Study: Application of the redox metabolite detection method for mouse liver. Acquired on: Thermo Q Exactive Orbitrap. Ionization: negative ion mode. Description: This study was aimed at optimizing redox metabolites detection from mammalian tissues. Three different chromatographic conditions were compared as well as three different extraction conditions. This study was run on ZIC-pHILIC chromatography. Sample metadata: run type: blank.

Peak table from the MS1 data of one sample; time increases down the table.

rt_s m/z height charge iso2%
201 187.061 2.1e4 - -
201 179.056 2.1e4 - -
201 78.967 1.3e4 - -
201 259.921 1.1e4 - -
202 77.970 2.2e4 - -
202 94.030 2.0e4 - -
202 272.883 1.9e4 - -
202 169.135 1.7e4 - -
202 119.050 1.5e4 - -
202 343.899 1.3e4 - -
202 234.150 1.2e4 - -
202 168.050 1.1e4 - -
202 109.029 1.1e4 - -
204 321.895 2.3e4 - -
204 180.989 2.3e4 - -
204 125.900 1.9e4 - -
204 125.024 1.7e4 - -
204 254.906 1.4e4 - -
204 313.174 1.2e4 - -
204 335.051 1.2e4 - -
205 206.047 2.1e4 - -
205 130.993 1.7e4 - -
205 122.036 1.7e4 - -
205 140.035 1.6e4 - -
207 167.038 2.1e4 - -
207 197.155 1.9e4 - -
207 172.106 1.6e4 - -
207 207.103 1.5e4 - -
207 153.056 1.5e4 - -
207 295.138 1.2e4 - -
209 291.160 1.7e4 - -
209 235.954 1.3e4 - -
209 132.868 1.2e4 - -
209 89.043 1.2e4 - -
209 108.046 1.2e4 - -
210 125.097 2.3e4 - -
210 125.061 2.2e4 - -
210 123.045 2.1e4 - -
210 126.020 1.6e4 - -
210 248.973 1.5e4 - -
210 310.178 1.5e4 - -
210 123.020 1.4e4 - -
210 325.195 1.3e4 - -
210 699.482 1.3e4 - -
210 240.059 1.2e4 - -
211 359.892 1.6e4 - -
212 313.910 2.0e4 - -
212 348.883 1.6e4 - -
212 126.093 1.5e4 - -
212 163.004 1.2e4 - -
213 94.977 1.8e4 - -
213 259.955 1.7e4 - -
213 305.249 1.4e4 - -
213 221.118 1.4e4 - -
213 97.041 1.2e4 - -
213 156.952 1.2e4 - -
214 295.207 1.4e4 - -
215 141.056 2.1e4 - -
215 191.129 1.6e4 - -
215 102.064 1.5e4 - -
215 224.028 1.4e4 - -
215 303.233 1.3e4 - -
215 236.079 1.3e4 - -
215 455.320 1.2e4 - -
215 490.874 1.2e4 - -
215 355.188 1.2e4 - -
216 381.232 2.1e4 - -
216 154.943 1.7e4 - -
216 201.077 1.5e4 - -
216 164.955 1.4e4 - -
216 315.058 1.3e4 - -
216 168.050 1.3e4 - -
216 257.176 1.2e4 - -
218 213.015 2.0e4 - -
218 251.096 1.8e4 - -
218 143.035 1.8e4 - -
218 83.014 1.7e4 - -
218 240.059 1.3e4 - -
218 275.935 1.3e4 - -
218 425.258 1.2e4 - -
218 421.227 1.2e4 - -
219 236.096 2.2e4 - -
219 219.940 2.1e4 - -
219 169.000 1.7e4 - -
219 365.177 1.2e4 - -
219 230.986 1.1e4 - -
221 165.997 2.1e4 - -
221 299.914 1.8e4 - -
221 699.482 1.6e4 - -
221 167.058 1.5e4 - -
222 122.036 1.8e4 - -
222 313.910 1.7e4 - -
222 130.993 1.6e4 - -
222 94.030 1.5e4 - -
222 279.907 1.4e4 - -
222 173.046 1.3e4 - -
222 281.903 1.2e4 - -
223 306.985 1.2e4 - -
224 167.038 2.3e4 - -
224 416.843 1.6e4 - -
224 130.095 1.3e4 - -
224 197.118 1.3e4 - -
224 188.093 1.3e4 - -
224 314.887 1.1e4 - -
225 138.942 2.2e4 - -
225 235.954 1.9e4 - -
225 168.050 1.7e4 - -
225 236.979 1.6e4 - -
225 460.848 1.5e4 - -
225 154.943 1.4e4 - -
225 251.148 1.3e4 - -
225 247.170 1.2e4 - -
225 373.064 1.1e4 - -
227 197.155 2.4e4 - -
227 116.072 2.2e4 - -
227 268.924 2.1e4 - -
227 94.977 1.9e4 - -
227 187.061 1.8e4 - -
227 162.983 1.7e4 - -
227 170.997 1.7e4 - -
227 123.009 1.2e4 - -
227 240.205 1.2e4 - -
227 246.930 1.2e4 - -
228 293.143 1.9e4 - -
228 180.958 1.4e4 - -
228 185.964 1.3e4 - -
230 114.020 2.4e4 - -
230 130.087 2.1e4 - -
230 134.973 1.7e4 - -
230 212.075 1.5e4 - -
230 234.150 1.3e4 - -
230 380.863 1.2e4 - -
231 183.968 2.2e4 - -
231 125.900 2.2e4 - -
231 239.129 1.9e4 - -
231 236.174 1.8e4 - -
231 280.207 1.6e4 - -
231 219.940 1.6e4 - -
231 395.151 1.4e4 - -
231 466.852 1.3e4 - -
231 361.888 1.2e4 - -
233 125.024 2.1e4 - -
233 153.992 1.7e4 - -
233 251.202 1.5e4 - -
233 368.362 1.4e4 - -
233 186.115 1.3e4 - -
233 201.077 1.3e4 - -
233 240.059 1.3e4 - -
233 113.097 1.2e4 - -
234 123.020 2.1e4 - -
234 275.169 1.8e4 - -
234 215.093 1.6e4 - -
234 416.843 1.5e4 - -
234 247.170 1.4e4 - -
234 152.043 1.2e4 - -
234 188.093 1.2e4 - -
234 440.861 1.2e4 - -
234 349.206 1.2e4 - -
234 160.970 1.1e4 - -
234 260.129 1.1e4 - -
236 313.079 1.8e4 - -
236 225.150 1.6e4 - -
236 102.064 1.6e4 - -
236 75.045 1.5e4 - -
236 259.955 1.4e4 - -
236 313.910 1.4e4 - -
236 491.415 1.3e4 - -
237 112.999 2.2e4 - -
237 139.077 1.8e4 - -
237 315.058 1.5e4 - -
237 163.040 1.4e4 - -
237 89.043 1.4e4 - -
237 307.195 1.3e4 - -
239 101.981 2.1e4 - -
239 348.883 2.0e4 - -
239 234.150 1.7e4 - -
239 151.051 1.6e4 - -
239 460.848 1.4e4 - -
239 277.217 1.3e4 - -
239 236.125 1.3e4 - -
239 83.014 1.3e4 - -
239 224.028 1.2e4 - -
239 353.216 1.2e4 - -
239 271.228 1.1e4 - -
240 170.082 1.8e4 - -
240 464.991 1.7e4 - -
240 84.991 1.7e4 - -
240 251.165 1.7e4 - -
240 303.233 1.3e4 - -
240 441.253 1.3e4 - -
240 355.188 1.2e4 - -
240 250.152 1.2e4 - -
240 112.004 1.1e4 - -
242 251.096 1.8e4 - -
242 291.160 1.7e4 - -
242 310.178 1.4e4 - -
242 125.900 1.2e4 - -
243 162.093 2.1e4 - -
243 183.139 1.7e4 - -
243 123.009 1.5e4 - -
243 395.152 1.5e4 - -
243 169.135 1.2e4 - -
243 398.873 1.2e4 - -
245 123.045 2.0e4 - -
245 431.031 1.9e4 - -
245 279.907 1.7e4 - -
245 240.059 1.6e4 - -
245 126.093 1.6e4 - -
245 227.129 1.5e4 - -
245 343.899 1.2e4 - -
245 154.943 1.1e4 - -
246 239.129 1.4e4 - -
246 123.056 2.4e4 - -
246 223.077 1.9e4 - -
246 295.138 1.6e4 - -
246 409.167 1.5e4 - -
246 105.961 1.3e4 - -
246 250.948 1.3e4 - -
246 134.865 1.1e4 - -
248 112.040 2.3e4 - -
248 170.997 1.9e4 - -
248 154.015 1.7e4 - -
248 96.970 1.7e4 - -
248 191.129 1.2e4 - -
248 221.082 1.2e4 - -
248 139.015 1.2e4 - -
249 132.868 2.2e4 - -
249 215.093 1.8e4 - -
249 108.022 1.6e4 - -
249 699.482 1.5e4 - -
249 166.066 1.5e4 - -
249 353.343 1.4e4 - -
249 197.082 1.1e4 - -
251 112.999 2.1e4 - -
251 327.190 1.5e4 - -
251 83.014 1.5e4 - -
252 94.977 2.2e4 - -
252 219.940 2.0e4 - -
252 142.051 1.7e4 - -
252 348.883 1.7e4 - -
252 116.072 1.6e4 - -
252 197.097 1.6e4 - -
252 179.071 1.5e4 - -
252 305.249 1.4e4 - -
252 251.148 1.4e4 - -
252 376.862 1.4e4 - -
252 187.134 1.2e4 - -
252 336.870 1.2e4 - -
254 236.096 1.9e4 - -
254 179.056 1.9e4 - -
254 130.993 1.9e4 - -
254 315.058 1.8e4 - -
254 166.044 1.8e4 - -
254 259.932 1.6e4 - -
254 368.362 1.6e4 - -
254 132.930 1.5e4 - -
254 234.932 1.5e4 - -
254 135.974 1.5e4 - -
254 290.029 1.2e4 - -
255 86.025 2.1e4 - -
255 207.945 1.9e4 - -
255 213.150 1.9e4 - -
255 192.103 1.8e4 - -
255 241.181 1.7e4 - -
255 224.028 1.4e4 - -
255 260.918 1.2e4 - -
257 153.992 2.2e4 - -
257 358.881 1.6e4 - -
257 160.970 1.4e4 - -
257 321.174 1.3e4 - -
257 343.899 1.3e4 - -
257 303.233 1.3e4 - -
257 113.036 1.2e4 - -
257 165.056 1.2e4 - -
257 403.265 1.1e4 - -
258 236.105 2.2e4 - -
258 253.145 1.7e4 - -
258 163.077 1.6e4 - -
259 397.227 1.8e4 - -
260 257.925 2.2e4 - -
260 143.035 1.7e4 - -
260 259.921 1.7e4 - -
260 183.968 1.7e4 - -
261 197.155 2.1e4 - -
261 225.150 1.8e4 - -
261 126.020 1.5e4 - -
261 380.863 1.5e4 - -
261 291.160 1.5e4 - -
261 88.988 1.3e4 - -
261 310.178 1.2e4 - -
263 167.058 2.1e4 - -
263 123.045 1.9e4 - -
263 206.163 1.7e4 - -
263 295.228 1.6e4 - -
263 236.979 1.4e4 - -
263 179.072 1.4e4 - -
263 246.930 1.2e4 - -
264 213.015 2.3e4 - -
264 165.997 2.0e4 - -
264 134.973 2.0e4 - -
264 140.035 1.9e4 - -
264 355.188 1.7e4 - -
264 255.247 1.6e4 - -
264 377.237 1.6e4 - -
264 130.051 1.5e4 - -
264 235.134 1.5e4 - -
264 162.020 1.3e4 - -
264 156.953 1.3e4 - -
264 137.061 1.2e4 - -
266 154.015 1.6e4 - -
266 242.176 1.6e4 - -
266 167.071 1.4e4 - -
266 214.189 1.3e4 - -
266 416.843 1.3e4 - -
266 250.152 1.2e4 - -
267 173.118 2.2e4 - -
267 141.056 2.0e4 - -
267 186.115 1.9e4 - -
267 223.077 1.7e4 - -
267 145.087 1.6e4 - -
267 132.930 1.5e4 - -
267 275.935 1.3e4 - -
267 526.819 1.1e4 - -
269 114.020 2.1e4 - -
269 108.022 1.6e4 - -
269 172.106 1.6e4 - -
269 178.096 1.6e4 - -
269 295.207 1.5e4 - -
269 335.051 1.5e4 - -
269 163.040 1.5e4 - -
269 125.900 1.3e4 - -
269 108.046 1.3e4 - -
269 85.004 1.1e4 - -
270 122.036 1.8e4 - -
270 174.955 1.7e4 - -
270 102.064 1.6e4 - -
270 248.973 1.5e4 - -
270 398.874 1.3e4 - -
270 97.030 1.2e4 - -
272 149.061 2.3e4 - -
272 130.096 1.6e4 - -
272 166.051 1.4e4 - -
272 197.082 1.3e4 - -
273 262.153 2.3e4 - -
273 187.061 2.0e4 - -
273 236.125 1.6e4 - -
273 275.169 1.5e4 - -
273 213.077 1.4e4 - -
273 466.853 1.2e4 - -
273 207.945 1.1e4 - -
273 241.181 1.1e4 - -
275 236.096 2.4e4 - -
275 162.093 2.3e4 - -
275 291.160 1.6e4 - -
275 259.932 1.3e4 - -
275 234.150 1.3e4 - -
275 139.040 1.2e4 - -
275 273.917 1.2e4 - -
275 440.860 1.2e4 - -
275 250.948 1.1e4 - -
276 163.077 2.1e4 - -
276 112.999 1.7e4 - -
276 183.139 1.5e4 - -
276 191.129 1.3e4 - -
278 130.087 1.8e4 - -
278 225.150 1.6e4 - -
278 255.247 1.4e4 - -
278 123.020 1.3e4 - -
278 313.174 1.2e4 - -
278 165.056 1.2e4 - -
278 285.271 1.2e4 - -
278 181.992 1.2e4 - -
279 113.036 1.6e4 - -
279 105.960 1.5e4 - -
279 180.958 1.5e4 - -
279 139.015 1.3e4 - -
279 207.103 1.2e4 - -
279 359.892 1.1e4 - -
281 236.079 1.6e4 - -
281 305.249 1.6e4 - -
281 402.888 1.6e4 - -
281 239.129 1.5e4 - -
281 246.930 1.4e4 - -
281 307.195 1.4e4 - -
281 241.057 1.3e4 - -
281 349.206 1.3e4 - -
281 137.987 1.2e4 - -
282 197.987 2.3e4 - -
282 170.082 2.2e4 - -
282 236.174 2.0e4 - -
282 235.954 2.0e4 - -
282 192.103 1.8e4 - -
282 224.028 1.6e4 - -
282 482.349 1.5e4 - -
282 259.955 1.3e4 - -
284 187.061 1.7e4 - -
284 166.066 1.6e4 - -
284 211.145 1.4e4 - -
284 409.167 1.3e4 - -
284 220.084 1.3e4 - -
